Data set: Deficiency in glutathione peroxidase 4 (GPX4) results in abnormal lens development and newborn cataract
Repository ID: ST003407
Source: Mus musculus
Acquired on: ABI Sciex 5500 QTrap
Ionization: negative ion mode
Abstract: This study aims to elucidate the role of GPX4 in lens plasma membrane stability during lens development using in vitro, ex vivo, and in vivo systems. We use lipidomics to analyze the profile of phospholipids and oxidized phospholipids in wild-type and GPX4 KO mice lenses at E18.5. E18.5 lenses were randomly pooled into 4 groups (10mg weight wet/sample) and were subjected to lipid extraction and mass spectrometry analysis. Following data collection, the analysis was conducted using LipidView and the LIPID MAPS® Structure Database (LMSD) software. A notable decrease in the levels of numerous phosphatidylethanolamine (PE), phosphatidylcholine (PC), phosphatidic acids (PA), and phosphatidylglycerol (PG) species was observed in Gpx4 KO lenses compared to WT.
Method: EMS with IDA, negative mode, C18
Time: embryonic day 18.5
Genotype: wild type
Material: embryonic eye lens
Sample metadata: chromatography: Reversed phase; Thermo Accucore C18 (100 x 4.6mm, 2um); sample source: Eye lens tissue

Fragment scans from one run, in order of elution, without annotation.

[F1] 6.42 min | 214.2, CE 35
155.4|100, 156.5|18

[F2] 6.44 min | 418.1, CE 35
180.3|100, 244.4|13, 297.2|7, 299.4|8, 313.4|16, 317.5|13, 319.4|10, 331.4|7, 337.5|10, 353.4|7,
357.4|21, 377.5|17, 397.4|26, 399.4|9

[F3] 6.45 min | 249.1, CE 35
124.3|14, 134.6|18, 144.4|91, 146.3|12, 150.3|20, 160.8|15, 180.5|15, 182.7|38, 184.5|12, 188.4|14,
191.4|11, 204.7|12, 208.3|38, 228.5|100

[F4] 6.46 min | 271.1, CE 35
116.2|30, 118.4|24, 139.9|38, 166.3|44, 186.4|58, 190.4|31, 202.4|30, 204.4|35, 206.4|45, 210.3|73,
222.3|51, 224.4|46, 230.4|100, 250.4|78

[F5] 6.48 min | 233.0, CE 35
118.6|8, 128.2|9, 148.4|11, 166.3|10, 168.8|8, 186.5|27, 188.2|3, 192.4|14, 196.3|8, 204.2|23,
204.9|17, 212.4|38, 214.4|100

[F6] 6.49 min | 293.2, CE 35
178.3|15, 180.7|45, 191.4|44, 192.6|70, 193.1|15, 204.5|18, 220.4|84, 228.3|18, 232.4|30, 235.6|100,
244.5|11, 248.7|75, 272.2|23, 274.4|56

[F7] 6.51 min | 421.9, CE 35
290.4|14, 291.5|48, 297.2|8, 321.5|8, 323.8|11, 341.5|12, 357.4|9, 358.5|11, 359.6|100, 361.5|19,
375.7|17, 381.5|25, 401.3|13, 421.5|71

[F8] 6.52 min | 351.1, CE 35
182.5|15, 206.3|24, 226.4|29, 242.5|14, 244.4|16, 246.4|32, 260.6|20, 266.4|18, 290.4|29, 302.5|33,
304.8|29, 306.6|30, 310.5|100, 330.5|99

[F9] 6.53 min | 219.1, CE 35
154.3|20, 156.5|13, 171.5|5, 172.5|100, 198.5|3

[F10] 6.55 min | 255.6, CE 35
129.4|4, 153.5|10, 154.5|5, 167.4|4, 170.2|6, 171.3|8, 191.4|5, 195.8|5, 211.4|8, 215.0|7,
215.5|6, 226.3|5, 235.3|11, 255.4|100

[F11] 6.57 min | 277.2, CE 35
128.3|6, 146.2|7, 172.3|20, 174.6|7, 192.3|100, 196.3|9, 212.3|26, 216.5|29, 232.4|22, 233.6|9,
234.5|10, 236.3|14, 248.5|9, 256.6|50

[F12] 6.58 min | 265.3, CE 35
109.2|31, 110.3|27, 152.3|7, 174.5|9, 176.3|22, 176.8|24, 180.4|27, 184.3|12, 204.4|67, 216.3|9,
220.4|37, 224.4|25, 244.3|100, 246.4|12

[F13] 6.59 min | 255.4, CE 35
126.4|20, 148.1|28, 150.4|20, 166.3|100, 174.3|39, 183.5|34, 186.4|38, 190.5|41, 194.6|38, 206.4|26,
208.4|36, 210.4|77, 234.2|39, 236.1|59

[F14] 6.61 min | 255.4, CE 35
104.5|37, 128.1|24, 142.4|38, 146.1|26, 147.4|26, 150.4|38, 152.2|43, 164.4|30, 166.4|46, 170.5|100,
171.7|22, 194.5|36, 214.3|50, 234.2|22

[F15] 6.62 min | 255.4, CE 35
146.9|36, 152.4|22, 166.5|21, 170.4|100, 171.1|17, 184.0|28, 190.3|37, 194.5|46, 210.6|53, 211.7|28,
214.2|20, 234.2|90, 236.8|25, 255.6|34

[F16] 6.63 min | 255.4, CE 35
128.5|23, 142.5|17, 150.5|21, 152.3|44, 170.3|100, 190.3|28, 191.4|19, 194.3|35, 210.5|23, 211.1|16,
214.5|21, 234.5|39, 236.2|65, 255.3|59

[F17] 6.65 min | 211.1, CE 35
116.2|13, 122.5|10, 136.4|49, 138.5|15, 142.2|10, 146.3|25, 155.4|49, 162.3|19, 162.8|14, 166.3|60,
167.9|10, 170.3|100, 182.4|13, 190.4|92

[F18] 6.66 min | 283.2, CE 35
112.4|41, 170.6|19, 174.1|63, 176.3|61, 178.4|55, 194.5|50, 198.1|41, 214.2|20, 216.3|34, 216.9|19,
218.1|20, 222.4|100, 242.5|50, 262.3|59

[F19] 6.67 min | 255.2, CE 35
148.4|31, 150.3|26, 152.4|40, 166.7|52, 170.3|100, 180.4|21, 186.4|24, 190.1|21, 190.6|54, 194.4|19,
206.3|18, 210.3|31, 234.4|80, 236.6|23

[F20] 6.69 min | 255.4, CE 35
104.3|30, 124.4|20, 130.4|66, 142.3|23, 150.4|26, 152.4|61, 166.4|47, 170.7|99, 182.6|23, 194.1|56,
206.5|43, 214.3|40, 215.6|24, 234.4|100

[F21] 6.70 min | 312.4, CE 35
138.3|20, 160.2|38, 164.2|27, 168.1|17, 188.3|44, 208.3|62, 223.3|34, 228.3|32, 232.4|39, 244.6|69,
265.6|30, 272.3|85, 292.3|100, 294.2|22

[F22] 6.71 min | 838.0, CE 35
283.0|100, 387.5|25, 407.5|12, 443.6|12, 451.9|17, 472.4|12, 503.4|21, 540.4|17, 541.5|25, 576.5|17,
589.2|92, 591.6|17, 732.1|33, 837.8|58

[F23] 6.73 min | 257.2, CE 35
128.2|5, 152.5|11, 154.3|100, 170.3|3, 188.5|5, 192.5|8, 196.4|78, 208.2|7, 210.4|8, 212.6|4,
216.3|18, 236.4|10, 238.1|3, 238.6|7

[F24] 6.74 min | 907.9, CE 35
304.4|76, 319.2|76, 388.3|57, 398.6|81, 412.5|67, 453.8|100, 460.6|86, 545.6|57, 603.6|67, 667.6|71,
701.5|71, 723.6|62, 828.0|67, 847.7|100

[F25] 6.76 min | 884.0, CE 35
213.3|100, 254.8|49, 345.4|16, 346.9|32, 386.5|81, 423.4|32, 490.0|46, 563.8|68, 573.6|27, 677.7|32,
717.5|22, 803.8|32, 823.6|54, 884.0|22

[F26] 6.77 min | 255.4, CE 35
128.0|21, 152.4|21, 157.6|17, 166.4|15, 170.4|100, 190.2|41, 194.4|35, 196.0|19, 210.3|40, 212.2|26,
214.4|36, 234.3|26, 235.3|20, 236.3|16

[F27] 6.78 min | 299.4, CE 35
125.9|6, 154.2|51, 187.2|8, 196.3|91, 197.0|18, 226.5|6, 236.8|4, 238.5|100, 239.5|12, 252.6|8,
254.6|4, 280.6|3, 299.4|26

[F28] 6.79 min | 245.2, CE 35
140.6|12, 157.0|46, 174.2|21, 178.3|35, 180.4|100, 181.3|28, 185.4|29, 196.3|33, 198.5|92, 204.5|74,
205.2|58, 216.3|19, 224.2|68, 226.4|12

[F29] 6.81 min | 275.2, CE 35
142.3|27, 172.3|9, 190.2|11, 202.3|13, 210.3|10, 214.4|36, 226.2|9, 227.1|10, 228.5|9, 230.6|47,
232.3|100, 234.3|31, 246.2|10, 254.3|78

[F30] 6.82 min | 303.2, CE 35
154.3|44, 155.0|3, 196.4|100, 197.0|5, 197.7|3, 238.5|24, 242.6|4, 256.3|17

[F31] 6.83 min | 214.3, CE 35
155.4|100, 156.4|8

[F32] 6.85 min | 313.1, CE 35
176.5|20, 178.3|20, 192.0|39, 204.4|26, 224.8|20, 228.5|22, 232.4|33, 244.4|13, 250.7|26, 264.4|30,
272.6|39, 278.5|100, 292.6|48, 294.5|50

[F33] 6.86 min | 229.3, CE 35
122.3|26, 138.4|14, 140.3|34, 142.2|19, 160.2|25, 166.6|27, 168.3|14, 170.3|10, 180.4|58, 182.5|22,
184.5|50, 188.3|37, 208.4|100, 210.4|17

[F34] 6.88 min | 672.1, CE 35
323.3|46, 334.3|51, 351.4|48, 356.4|54, 373.4|66, 398.4|63, 427.5|72, 431.2|49, 461.5|87, 463.4|100,
467.5|75, 551.7|82, 611.6|73, 651.7|70

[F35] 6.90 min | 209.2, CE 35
120.3|46, 124.4|46, 140.2|71, 142.3|42, 144.4|100, 154.3|29, 160.4|45, 164.4|54, 168.6|42, 172.5|84,
180.5|61, 188.4|60, 189.6|31, 209.4|25

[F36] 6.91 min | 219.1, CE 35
154.2|9, 155.3|4, 156.4|10, 170.4|3, 171.5|8, 172.4|100, 173.2|15, 198.2|5

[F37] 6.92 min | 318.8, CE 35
146.5|20, 164.3|12, 190.5|27, 208.6|21, 210.3|25, 214.5|51, 218.5|20, 232.6|14, 234.3|33, 250.3|15,
258.6|19, 278.3|22, 298.4|100, 300.5|16

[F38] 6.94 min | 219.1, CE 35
136.3|5, 154.3|30, 155.4|5, 156.3|8, 171.4|7, 172.4|100, 198.4|14

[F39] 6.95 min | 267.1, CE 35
134.2|51, 158.3|40, 162.3|66, 164.4|60, 178.2|23, 198.3|66, 204.4|64, 206.3|32, 216.2|100, 220.3|47,
222.5|100, 226.4|94, 246.4|98, 267.2|40

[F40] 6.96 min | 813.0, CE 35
302.6|16, 352.3|13, 354.2|13, 402.8|13, 426.4|15, 430.4|14, 468.3|15, 508.8|100, 544.7|20, 586.8|15,
612.7|14, 626.5|15, 652.8|14, 812.9|26

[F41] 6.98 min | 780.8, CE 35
302.7|100, 332.7|24, 342.5|23, 368.7|30, 514.5|22, 530.5|24, 576.4|30, 580.6|22, 596.6|32, 660.6|29,
676.9|25, 720.6|46, 760.8|33, 780.7|83

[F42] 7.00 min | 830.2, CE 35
182.7|26, 302.7|83, 303.6|100, 328.7|35, 440.7|22, 486.7|23, 505.7|26, 545.7|45, 595.9|30, 603.5|23,
729.9|59, 738.4|23, 749.9|23, 830.2|72

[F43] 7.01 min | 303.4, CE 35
154.2|61, 155.1|6, 196.4|100, 214.2|6, 238.4|19, 256.3|14

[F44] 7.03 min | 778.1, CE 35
254.7|75, 303.4|74, 313.6|40, 345.5|100, 368.4|33, 397.7|45, 511.5|37, 527.6|39, 563.9|66, 597.6|33,
611.6|31, 697.7|36, 718.2|73, 757.8|40

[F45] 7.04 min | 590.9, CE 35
316.4|15, 358.3|21, 380.5|19, 386.4|24, 402.5|19, 406.4|16, 418.6|18, 426.5|28, 432.5|23, 490.4|20,
510.6|23, 530.6|27, 570.6|21, 590.6|100

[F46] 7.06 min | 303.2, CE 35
154.3|55, 196.4|100, 216.2|3, 238.4|18, 256.5|8, 282.4|7

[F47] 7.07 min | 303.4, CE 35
136.2|11, 154.2|100, 155.0|10, 196.5|34, 238.3|7, 303.7|28

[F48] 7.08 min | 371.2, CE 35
226.5|3, 254.5|5, 266.4|6, 282.6|18, 300.5|6, 302.6|100, 304.1|4, 310.5|17, 322.6|3, 324.6|12,
330.5|16, 350.4|20, 352.4|21, 353.2|4

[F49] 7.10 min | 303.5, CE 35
154.3|36, 155.1|8, 196.4|100, 197.1|22, 239.8|38, 262.2|10, 283.4|11

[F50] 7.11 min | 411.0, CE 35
144.4|13, 238.4|11, 263.8|9, 266.3|10, 278.3|9, 302.2|34, 306.4|22, 310.4|33, 324.4|14, 330.5|23,
342.5|15, 350.4|80, 370.4|82, 390.5|100

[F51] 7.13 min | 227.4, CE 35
138.5|15, 142.3|60, 158.4|17, 159.2|33, 162.4|31, 163.3|11, 166.3|21, 178.3|13, 182.4|25, 186.2|19,
186.7|19, 198.7|45, 206.3|36, 227.4|100

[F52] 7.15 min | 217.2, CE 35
112.3|6, 132.3|18, 148.3|9, 152.4|22, 154.3|7, 156.3|100, 168.2|11, 172.4|18, 176.2|20, 176.7|9,
188.4|9, 189.2|16, 196.3|49, 198.5|11

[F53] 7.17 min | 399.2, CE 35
302.7|100, 318.4|3, 338.4|3, 378.3|5

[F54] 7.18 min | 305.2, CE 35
154.4|40, 156.3|43, 180.4|28, 198.5|100, 200.4|18, 216.6|59, 220.3|60, 236.3|20, 240.4|37, 244.4|55,
258.3|25, 260.3|37, 264.5|69, 284.5|51

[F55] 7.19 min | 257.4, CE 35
136.3|18, 154.3|100, 155.5|8, 196.3|68, 197.5|16, 216.5|6, 238.4|13, 257.3|16

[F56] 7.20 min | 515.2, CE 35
100.2|38, 302.2|55, 308.7|41, 310.5|45, 321.1|33, 322.5|36, 330.5|46, 348.6|45, 350.4|62, 380.5|35,
434.4|50, 454.4|94, 468.6|100, 474.4|44

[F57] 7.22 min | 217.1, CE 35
112.3|3, 128.4|4, 132.2|3, 138.2|4, 148.3|9, 152.3|15, 154.3|12, 156.3|100, 170.4|10, 176.4|14,
188.5|8, 196.3|13, 197.1|7, 198.3|11

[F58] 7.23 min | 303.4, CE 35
154.2|29, 196.4|100, 238.4|9, 253.9|8, 256.4|12

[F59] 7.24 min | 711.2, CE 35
302.7|100, 303.8|55, 304.7|13, 305.2|5, 420.6|4, 436.4|10, 458.4|4, 462.5|5, 466.4|3, 486.5|6,
506.6|5, 566.6|6, 610.5|3, 711.1|4

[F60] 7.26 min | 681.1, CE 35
302.8|72, 316.5|100, 410.5|57, 432.5|53, 436.5|54, 456.7|67, 472.4|54, 492.5|54, 496.5|90, 514.6|64,
532.4|78, 540.5|71, 620.6|71, 660.6|92

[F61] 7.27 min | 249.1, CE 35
116.6|15, 144.4|10, 164.2|10, 180.3|25, 188.5|9, 204.6|38, 208.4|15, 220.2|10, 220.8|11, 228.5|100,
249.2|45

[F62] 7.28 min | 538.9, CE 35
302.4|68, 312.5|51, 320.5|48, 328.5|59, 370.3|49, 374.4|48, 394.3|44, 414.3|47, 418.4|44, 434.4|49,
458.5|54, 478.4|100, 498.5|41, 518.5|42

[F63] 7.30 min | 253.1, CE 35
120.4|9, 128.5|7, 144.4|13, 145.2|7, 161.9|11, 167.9|7, 168.5|12, 169.4|9, 188.5|16, 192.5|8,
204.2|34, 208.4|15, 232.4|100, 253.2|14

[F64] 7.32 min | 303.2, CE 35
116.1|4, 124.1|6, 128.1|5, 154.4|100, 170.4|14, 178.1|26, 194.3|10, 196.4|55, 198.9|5, 214.2|3,
234.9|5, 282.2|18, 282.7|10

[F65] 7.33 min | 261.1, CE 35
154.2|14, 156.4|6, 158.4|6, 176.3|5, 200.4|9, 204.4|6, 213.6|6, 214.5|100, 216.0|4, 216.9|4,
220.4|11, 240.4|27

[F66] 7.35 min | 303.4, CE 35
155.2|7, 197.2|21, 282.2|21, 303.8|100

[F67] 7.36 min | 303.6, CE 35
155.2|2, 193.2|1, 196.3|3, 197.4|11, 238.8|1, 256.3|1, 283.3|3, 303.6|100

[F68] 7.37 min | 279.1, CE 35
132.3|20, 174.5|33, 186.2|15, 192.3|17, 194.4|17, 210.4|30, 214.4|41, 217.1|24, 230.4|26, 232.4|100,
233.0|18, 238.4|76, 239.8|15, 258.4|70

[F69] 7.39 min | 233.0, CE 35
116.3|12, 124.2|5, 147.3|11, 148.5|11, 150.2|5, 160.2|8, 166.3|21, 168.3|10, 172.4|23, 186.5|37,
192.4|14, 204.4|13, 212.3|20, 214.3|100

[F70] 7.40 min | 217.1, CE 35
110.4|30, 128.4|18, 132.3|27, 148.4|17, 152.5|78, 154.5|18, 156.2|58, 166.6|17, 170.5|41, 172.3|20,
176.4|72, 188.3|28, 196.4|100, 217.4|17

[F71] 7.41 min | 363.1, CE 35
147.2|10, 198.6|11, 210.5|14, 216.4|11, 228.4|12, 232.4|14, 234.4|15, 238.3|26, 256.5|11, 274.4|11,
302.4|71, 316.9|11, 322.4|100, 342.5|99

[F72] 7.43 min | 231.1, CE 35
140.2|5, 142.4|7, 150.4|4, 162.2|4, 166.7|4, 170.4|6, 182.4|66, 184.2|30, 186.4|22, 190.4|15,
190.8|4, 202.4|4, 210.4|100, 231.4|29

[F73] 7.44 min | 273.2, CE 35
148.5|41, 168.3|78, 170.5|41, 180.3|23, 184.2|26, 186.4|20, 188.3|44, 204.3|65, 212.3|50, 226.4|61,
228.3|68, 232.4|100, 252.4|89, 254.5|27

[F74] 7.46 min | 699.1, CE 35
338.5|21, 340.3|31, 362.4|31, 386.5|22, 414.8|32, 420.3|28, 450.5|22, 490.5|29, 534.5|22, 538.5|33,
598.7|24, 618.5|32, 678.8|38, 698.8|100

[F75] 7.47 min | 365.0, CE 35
220.3|14, 240.4|22, 260.4|17, 264.4|11, 278.2|14, 280.4|14, 284.3|14, 292.3|32, 300.5|14, 304.4|89,
316.5|18, 324.4|53, 344.4|100, 346.7|13

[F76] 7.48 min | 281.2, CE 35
116.4|13, 172.3|15, 178.5|9, 188.4|10, 192.4|18, 194.3|10, 196.4|46, 204.4|20, 216.4|28, 234.5|48,
236.3|10, 240.3|100, 260.5|87, 262.0|17

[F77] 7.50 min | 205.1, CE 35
116.4|24, 120.4|41, 132.4|9, 136.6|10, 138.2|20, 140.3|44, 144.4|17, 156.5|34, 164.4|100, 176.3|15,
184.4|93, 186.3|9, 189.5|14, 205.2|16

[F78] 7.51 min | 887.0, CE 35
330.1|55, 344.5|45, 380.8|45, 404.2|45, 412.7|73, 458.4|55, 518.6|85, 556.5|97, 562.8|100, 568.6|48,
622.6|58, 806.5|45, 846.7|73, 887.2|61

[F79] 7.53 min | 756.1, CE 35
297.6|54, 302.5|49, 313.7|40, 315.6|100, 363.7|30, 377.2|35, 395.5|24, 418.1|32, 449.7|23, 541.4|26,
549.5|29, 625.6|29, 695.6|44, 735.7|26

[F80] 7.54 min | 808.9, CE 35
302.4|36, 314.6|40, 341.7|41, 386.3|37, 464.4|42, 468.7|38, 494.5|38, 578.7|49, 584.6|63, 604.6|84,
644.6|51, 688.7|48, 748.6|38, 808.7|100

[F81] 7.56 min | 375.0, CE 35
204.6|13, 220.8|13, 230.2|12, 230.6|21, 242.4|11, 270.4|14, 294.4|20, 306.3|21, 310.5|11, 314.4|56,
328.6|14, 334.5|100, 354.4|99, 356.4|17

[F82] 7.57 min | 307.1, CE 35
152.4|32, 154.4|18, 168.4|24, 178.4|17, 192.2|33, 218.4|23, 220.4|21, 222.4|38, 240.2|36, 242.2|26,
246.4|20, 266.3|100, 267.5|19, 286.3|43

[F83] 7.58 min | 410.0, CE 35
130.3|100, 152.4|21, 172.2|12, 176.4|10, 194.4|10, 213.7|12, 305.5|35, 324.5|20, 325.5|11, 329.4|22,
341.3|8, 349.5|59, 369.5|37, 389.4|21

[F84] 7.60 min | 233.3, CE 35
120.2|24, 164.4|9, 168.8|17, 173.0|14, 186.4|100, 187.1|5, 188.4|14, 192.4|33, 204.2|50, 212.3|16,
214.2|100, 233.2|60

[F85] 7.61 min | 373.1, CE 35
228.4|36, 236.4|11, 244.3|20, 248.4|71, 266.3|17, 268.3|23, 284.3|13, 288.5|15, 304.7|22, 312.5|69,
328.4|17, 332.4|61, 352.4|100, 354.3|56

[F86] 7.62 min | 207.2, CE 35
116.3|16, 118.2|93, 137.2|27, 140.2|9, 142.3|18, 158.5|11, 162.3|72, 166.4|93, 178.2|7, 186.4|100

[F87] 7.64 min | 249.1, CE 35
116.4|13, 144.1|4, 160.1|8, 160.5|7, 164.3|18, 180.3|26, 182.6|12, 188.4|37, 204.5|15, 208.3|8,
208.8|9, 220.5|13, 228.4|100, 229.3|8

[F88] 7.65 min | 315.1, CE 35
162.3|18, 178.4|20, 186.4|26, 188.4|26, 190.3|19, 228.1|28, 230.5|25, 234.2|32, 250.4|22, 251.9|18,
254.3|57, 268.6|37, 294.3|100, 296.3|20

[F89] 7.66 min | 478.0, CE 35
180.4|64, 192.4|46, 220.4|97, 304.4|51, 314.3|60, 333.4|66, 363.6|55, 373.4|98, 413.5|46, 417.5|100,
433.7|57, 437.4|66, 457.7|51, 459.3|55

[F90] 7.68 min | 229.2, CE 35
120.6|16, 140.4|13, 142.3|17, 144.0|20, 154.4|13, 164.4|41, 166.5|15, 168.2|16, 180.3|62, 184.5|28,
188.4|54, 208.4|100, 210.6|23, 229.6|19

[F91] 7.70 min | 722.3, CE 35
340.6|87, 358.5|100, 384.6|59, 397.3|72, 402.5|54, 404.5|67, 458.6|57, 459.5|69, 486.8|52, 488.4|57,
522.7|59, 621.7|80, 641.9|89, 701.8|62
